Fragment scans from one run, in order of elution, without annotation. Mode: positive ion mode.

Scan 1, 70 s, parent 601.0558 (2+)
96.9216 11
191.0400 100
191.0757 6
213.0217 18
231.0324 11
273.0431 7
295.0247 63
355.0451 5

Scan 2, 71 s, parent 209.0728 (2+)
209.0724 100

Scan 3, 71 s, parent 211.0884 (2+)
211.0881 100

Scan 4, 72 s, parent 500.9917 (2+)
80.9477 11
90.9764 6
104.9921 96
114.8928 4
172.9794 15
186.9951 100
244.9528 4
254.9821 14
268.9978 30

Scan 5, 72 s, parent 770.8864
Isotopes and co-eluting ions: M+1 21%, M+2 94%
80.9477 26
104.9921 30
128.9533 6
162.9505 5
186.9951 32
220.9090 9
244.9535 100
268.9977 37
384.9142 6
408.9570 4

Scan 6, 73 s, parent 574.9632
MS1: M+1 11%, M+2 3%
80.9477 5
82.9447 32
96.9217 9
104.9921 93
128.9533 6
164.9479 6
186.9951 100
244.9538 4
246.9503 50
268.9977 49

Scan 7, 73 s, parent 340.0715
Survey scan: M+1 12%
176.0654 100

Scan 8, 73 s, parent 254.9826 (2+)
90.9765 21
104.9921 100
186.9951 5

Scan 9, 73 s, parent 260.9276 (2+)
96.9216 100
120.9661 4

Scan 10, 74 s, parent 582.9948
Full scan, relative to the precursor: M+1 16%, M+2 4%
104.9921 77
172.9795 11
186.9951 100
254.9821 18
268.9978 50

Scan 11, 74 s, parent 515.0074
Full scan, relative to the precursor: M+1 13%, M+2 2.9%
104.9921 81
186.9951 100
268.9978 40

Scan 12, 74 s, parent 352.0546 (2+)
104.9922 74
105.9955 24
120.0030 21
174.0132 11
186.9952 24
187.9986 20
189.0243 16
205.9856 33
223.0120 100
225.0241 8
227.0398 12
277.0227 8
278.0065 7
301.0399 33
307.0328 23
334.0439 19
335.0276 47
352.0542 98

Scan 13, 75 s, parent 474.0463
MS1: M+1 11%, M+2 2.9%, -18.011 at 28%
168.9635 81
169.9856 8
228.0369 100
250.9663 22
310.0396 43

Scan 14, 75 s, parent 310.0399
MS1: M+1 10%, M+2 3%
76.0214 9
86.0963 5
162.0216 6
168.9635 100
228.0368 47

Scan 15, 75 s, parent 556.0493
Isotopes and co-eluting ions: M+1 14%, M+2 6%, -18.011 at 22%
128.9534 6
168.9635 54
169.9855 8
190.9454 4
228.0368 100
250.9662 28
310.0395 95

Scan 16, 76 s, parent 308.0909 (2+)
58.9951 6
76.0214 100
84.0443 26
116.0163 16
130.0497 25
142.0319 9
144.0112 20
162.0216 77
170.0267 6
179.0482 60
215.0484 4
233.0586 22
245.0582 7
291.0636 5
308.0901 4

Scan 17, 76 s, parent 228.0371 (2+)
86.0963 8
124.9373 5
168.9635 100
228.0367 9

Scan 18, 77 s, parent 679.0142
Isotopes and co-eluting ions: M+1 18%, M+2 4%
104.9921 44
128.9534 12
186.9952 89
268.9978 100
292.9590 5
351.0009 4

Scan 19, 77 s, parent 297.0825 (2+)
281.0503 11
283.0299 19
299.0612 100

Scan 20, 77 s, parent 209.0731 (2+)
62.9817 1
209.0725 100
227.0398 3
229.0004 1
229.0210 1

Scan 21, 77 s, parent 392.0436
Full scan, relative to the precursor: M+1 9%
86.0961 5
168.9635 89
228.0367 100
250.9660 19
310.0396 32

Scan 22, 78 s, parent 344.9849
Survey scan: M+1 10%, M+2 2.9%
104.9921 100
168.9636 5
262.9809 29

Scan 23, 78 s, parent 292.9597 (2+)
128.9532 100

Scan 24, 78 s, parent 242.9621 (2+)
62.9817 12
78.9555 100

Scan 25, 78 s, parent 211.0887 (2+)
71.4047 1
78.1727 1
87.3199 1
121.4725 1
136.0385 1
211.0882 100
215.4677 1

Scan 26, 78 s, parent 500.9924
54.0325 9
91.9979 14
104.9921 85
128.9533 26
134.9624 12
186.9949 100
254.9828 14
268.9971 32
274.0591 12
327.1669 13
491.4737 14

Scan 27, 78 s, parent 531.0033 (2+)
62.9818 61
77.2568 13
104.9921 57
110.7229 12
120.9659 76
128.9526 13
144.9274 16
144.9845 42
154.9476 13
186.9954 64
191.0410 15
202.9689 78
226.9874 100
247.4000 13
268.9977 42
284.9724 39
359.2662 13
472.7446 15

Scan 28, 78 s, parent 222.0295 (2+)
86.0963 73
120.0394 6
148.9347 4
162.9554 78
164.9297 9
222.0288 100

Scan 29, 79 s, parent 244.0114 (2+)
86.0962 29
140.9111 10
176.0647 4
184.9374 100
244.0109 17

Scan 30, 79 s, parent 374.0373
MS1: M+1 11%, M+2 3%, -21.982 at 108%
86.0964 8
146.9817 14
168.9635 88
191.0403 4
206.0552 35
210.0498 6
228.0367 69
253.0165 4
322.0385 4
340.0479 13
374.0362 100

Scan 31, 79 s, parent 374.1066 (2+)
86.0962 7
146.9818 16
168.9634 100
191.0400 5
206.0549 38
210.0497 5
228.0366 84
249.0259 4
340.0486 11

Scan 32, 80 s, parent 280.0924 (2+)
86.0962 11
104.1068 46
221.0181 100
222.0291 5
280.0917 22

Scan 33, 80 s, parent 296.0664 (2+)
80.0206 7
86.0964 18
91.9967 7
94.3765 6
102.0546 8
104.1069 100
128.0808 7
146.2505 6
168.9634 64
214.0061 25
217.9870 7
218.4715 7
228.0364 32
236.9918 44
296.0654 27

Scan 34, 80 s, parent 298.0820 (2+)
176.0656 5
282.0508 10
284.0299 17
300.0616 100

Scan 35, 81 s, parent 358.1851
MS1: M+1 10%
175.1186 9
184.0732 100

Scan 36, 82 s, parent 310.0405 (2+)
76.0215 86
78.0172 18
84.0442 7
86.0510 17
86.0963 6
116.0163 13
130.0497 6
132.0564 19
144.0115 15
144.0388 6
162.0217 60
164.0164 15
168.9634 100
179.0483 37
181.0430 11
228.0367 44
235.0670 13
247.0646 6

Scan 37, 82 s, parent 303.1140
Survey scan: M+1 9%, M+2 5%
62.0141 10
77.0329 4
102.0451 6
136.0616 100
150.0483 6
303.1128 8

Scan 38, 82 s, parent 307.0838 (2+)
76.0214 9
76.0392 18
84.0443 100
102.0548 5
130.0497 62
131.0446 9
162.0218 9
177.0323 29
178.0363 6
179.0485 18
189.4950 5
197.0580 5
211.0694 6
231.0421 31
235.0196 16
243.0422 10
243.6577 5
257.0771 7

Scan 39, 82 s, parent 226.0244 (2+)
55.6288 6
58.9123 6
60.2840 6
63.9508 7
69.3457 7
91.0542 46
107.0495 7
107.5797 7
119.9366 8
126.6619 7
143.1884 7
144.0300 8
194.1151 19
226.0233 39
228.0402 100
230.0196 14

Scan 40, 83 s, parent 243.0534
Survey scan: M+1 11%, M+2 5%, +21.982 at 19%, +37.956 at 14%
63.0772 28
76.9331 30
78.9557 100
97.9833 25
142.1534 31
234.1264 35

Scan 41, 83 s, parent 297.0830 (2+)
281.0501 10
283.0298 19
299.0609 100

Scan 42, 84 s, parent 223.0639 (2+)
223.0632 9
225.0425 100
227.0218 12

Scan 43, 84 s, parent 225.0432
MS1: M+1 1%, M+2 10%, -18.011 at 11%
65.0215 22
79.0105 23
207.1004 33
209.0300 49
217.2517 27
225.0416 100

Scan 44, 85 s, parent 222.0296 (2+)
86.0962 78
162.9554 93
198.9674 6
222.0287 100

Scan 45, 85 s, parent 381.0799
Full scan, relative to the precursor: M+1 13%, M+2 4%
102.9829 11
174.7975 11
194.1145 100
381.0782 44

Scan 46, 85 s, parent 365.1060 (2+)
52.8351 2
53.3775 2
64.9774 3
68.8548 2
87.7583 2
115.3540 2
148.5688 3
185.0422 19
192.0464 2
203.0523 47
230.6992 2
234.3755 2
241.0338 2
256.3962 3
268.0372 2
303.4611 3
365.1047 100
380.8468 3

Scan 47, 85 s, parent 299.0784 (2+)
283.0486 10
285.0278 19
301.0588 100

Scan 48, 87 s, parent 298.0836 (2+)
136.0617 13
282.0504 8
284.0304 19
300.0618 100

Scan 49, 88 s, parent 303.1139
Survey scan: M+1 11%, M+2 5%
62.0141 9
62.9818 6
77.0329 4
102.0450 5
136.0616 100
150.0483 6
303.1127 7

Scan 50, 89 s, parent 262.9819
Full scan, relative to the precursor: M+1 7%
104.9921 100

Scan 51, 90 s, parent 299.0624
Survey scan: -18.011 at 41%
73.0469 9
82.8986 5
89.9246 5
91.0570 10
104.1068 14
173.9569 5
225.0414 5
227.0393 12
267.0173 7
268.9943 26
283.0484 46
285.0275 100
299.0609 38

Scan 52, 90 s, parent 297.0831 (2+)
281.0504 9
283.0297 20
299.0610 100

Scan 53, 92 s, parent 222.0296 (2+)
53.9480 4
86.0963 80
99.1981 4
162.9553 94
177.5724 4
179.6129 4
180.9578 7
198.9676 14
216.9782 7
222.0289 100
227.0903 5
240.0947 5

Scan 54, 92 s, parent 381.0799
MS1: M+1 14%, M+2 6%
106.9454 33
114.0192 37
120.8500 35
121.1480 36
272.8334 40
341.4161 38
381.0782 100

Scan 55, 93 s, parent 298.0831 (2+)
282.0506 9
284.0304 18
300.0616 100

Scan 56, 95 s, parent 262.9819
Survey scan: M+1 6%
104.9921 100

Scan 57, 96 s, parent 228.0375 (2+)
86.0962 8
124.9374 5
168.9633 100
228.0368 7

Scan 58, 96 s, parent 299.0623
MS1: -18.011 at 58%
73.0468 10
91.0573 14
227.0395 11
230.8617 6
239.9995 6
267.0159 7
268.9971 16
281.0480 5
283.0490 44
285.0270 100
299.0609 40

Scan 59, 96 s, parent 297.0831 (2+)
281.0502 9
283.0298 18
299.0609 100

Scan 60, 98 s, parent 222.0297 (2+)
53.9941 4
60.2578 4
62.9243 5
69.4248 4
86.0962 69
96.5284 6
101.8272 5
122.8862 5
162.9554 74
164.9294 9
198.9673 18
216.9776 7
222.0288 100
240.0957 11

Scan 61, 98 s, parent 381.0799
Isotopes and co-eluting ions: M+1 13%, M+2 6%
88.0271 33
195.2513 37
241.9027 39
295.1467 47
381.0775 100

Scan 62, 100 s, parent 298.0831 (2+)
282.0508 8
284.0301 15
300.0615 100

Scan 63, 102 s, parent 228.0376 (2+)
86.0962 7
168.9634 100
228.0362 8

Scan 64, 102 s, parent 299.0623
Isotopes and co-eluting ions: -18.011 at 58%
73.0467 10
76.9548 5
91.0572 10
104.1065 5
110.9280 5
130.8269 7
227.0408 12
258.1600 5
265.2692 5
267.0185 6
268.9969 18
283.0485 38
285.0273 100
299.0622 46

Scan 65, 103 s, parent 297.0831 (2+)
281.0501 10
283.0298 18
299.0609 100

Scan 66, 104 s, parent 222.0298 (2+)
53.3170 10
54.4687 8
60.1280 9
64.1248 10
70.2923 9
77.7967 10
86.0962 85
121.6131 12
126.3998 12
136.9319 10
162.9556 93
178.1207 14
180.9571 17
198.9676 41
216.9772 15
222.0291 100
240.0942 20

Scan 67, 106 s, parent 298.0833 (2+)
282.0508 10
284.0298 20
300.0616 100

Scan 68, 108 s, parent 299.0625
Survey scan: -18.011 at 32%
73.0467 12
81.9951 5
89.0539 5
91.0571 11
107.9912 6
165.1557 6
227.0394 10
267.0161 6
268.9961 21
283.0489 38
285.0271 100
299.0612 71

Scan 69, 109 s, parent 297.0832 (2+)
281.0502 9
283.0299 19
299.0610 100

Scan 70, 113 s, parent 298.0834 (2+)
282.0510 8
284.0301 20
300.0616 100

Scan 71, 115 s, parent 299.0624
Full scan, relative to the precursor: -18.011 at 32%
73.0469 11
82.0714 5
91.0571 13
227.0410 11
268.9962 15
283.0488 33
285.0271 100
299.0617 40

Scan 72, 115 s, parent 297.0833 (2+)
281.0501 10
283.0298 19
299.0610 100

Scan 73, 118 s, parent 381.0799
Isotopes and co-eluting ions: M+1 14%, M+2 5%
53.1057 49
54.3427 53
61.1032 51
71.1650 56
74.7957 53
109.5314 64
121.1401 60
171.3886 66
174.0847 64
174.4695 67
179.5459 67
345.5237 71
381.0777 100

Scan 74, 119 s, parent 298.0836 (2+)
267.9987 4
282.0506 9
284.0302 18
300.0616 100

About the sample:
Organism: Homo sapiens
Acquired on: Thermo Q Exactive Orbitrap
Material: lung cancer cells
Method: reversed phase C18, positive mode
Genotype: wild type
Strain: A549
Time: 24 hours
This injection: treatment: 10pc FBS and [U-13C6] glucose
Project: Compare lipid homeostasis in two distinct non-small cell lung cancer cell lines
